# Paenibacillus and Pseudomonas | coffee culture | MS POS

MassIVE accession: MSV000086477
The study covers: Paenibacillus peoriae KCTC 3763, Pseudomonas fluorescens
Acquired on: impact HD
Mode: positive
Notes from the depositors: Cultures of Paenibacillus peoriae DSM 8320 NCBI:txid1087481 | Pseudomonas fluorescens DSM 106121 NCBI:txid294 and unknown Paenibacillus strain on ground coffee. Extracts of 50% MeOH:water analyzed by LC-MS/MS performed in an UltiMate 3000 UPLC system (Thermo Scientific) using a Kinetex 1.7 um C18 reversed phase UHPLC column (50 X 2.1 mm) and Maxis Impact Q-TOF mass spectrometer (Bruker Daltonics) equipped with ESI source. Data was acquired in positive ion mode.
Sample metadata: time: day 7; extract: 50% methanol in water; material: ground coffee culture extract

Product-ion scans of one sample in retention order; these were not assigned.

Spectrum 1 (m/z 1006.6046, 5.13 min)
strong (>30%): 1006.6089
medium (5-30%): 104.0633 128.9123 134.9648 160.9828 184.0452 195.0564 320.1525 381.2336 461.1967 496.3317 544.3297 759.4866 1003.6033

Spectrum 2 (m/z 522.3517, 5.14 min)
strong (>30%): 184.0431
medium (5-30%): 86.0485 104.0625 185.0462 522.3503
weak (<5%): 124.9588 195.0601 339.2764 460.2477 504.3423

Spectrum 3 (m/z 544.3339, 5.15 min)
strong (>30%): 461.1974 485.2571
medium (5-30%): 104.0617 146.9454 195.0581 339.2766 462.2059 486.2612 544.3354
weak (<5%): 134.9651 137.0238 541.2468 541.2952 541.3398

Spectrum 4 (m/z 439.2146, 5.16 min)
strong (>30%): 176.9614 439.2152
medium (5-30%): 98.9400 195.0582 337.1905 355.2050 437.1998
weak (<5%): 86.0481 95.9979 194.9742 243.0813 340.2760 365.1441

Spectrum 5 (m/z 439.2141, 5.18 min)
strong (>30%): 439.2129
medium (5-30%): 134.9639 176.9591 195.0594 339.2779 437.1953
weak (<5%): 98.9374 110.0167 121.0629 160.9849 437.3065 437.3637

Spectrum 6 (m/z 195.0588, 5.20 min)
strong (>30%): 138.0284
medium (5-30%): 83.0108 110.0278 123.0022 139.0312 195.0588
weak (<5%): 108.9963

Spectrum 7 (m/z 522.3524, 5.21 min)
strong (>30%): 184.0424
medium (5-30%): 104.0631 124.9598 185.0476 195.0581 522.3516
weak (<5%): 86.0483 258.0889 339.2707 462.2085 504.3424 519.2556 520.3343

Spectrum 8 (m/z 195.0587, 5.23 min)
strong (>30%): 138.0284
medium (5-30%): 83.0109 110.0283 123.0020 139.0316 195.0590
weak (<5%): 108.9964

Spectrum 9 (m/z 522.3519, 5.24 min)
strong (>30%): 184.0431
medium (5-30%): 104.0629 185.0450 195.0564 522.3506
weak (<5%): 86.0497 124.9582 160.9853 258.0865 339.2763 437.1966 461.1995 504.3487 519.2549

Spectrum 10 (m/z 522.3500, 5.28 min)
strong (>30%): 184.0423
medium (5-30%): 86.0483 104.0615 104.9484 160.9866 185.0451 192.0339 195.0601 220.9432 437.1960 519.2588 520.2612 520.3344 522.3480

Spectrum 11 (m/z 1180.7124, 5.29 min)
strong (>30%): 1180.7095
medium (5-30%): 195.0579
weak (<5%): 134.9664 286.1624 478.3003 648.4120 873.5796 1178.7040

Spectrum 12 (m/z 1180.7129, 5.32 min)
strong (>30%): 1180.7133
medium (5-30%): 134.9654 195.0623
weak (<5%): 437.1943
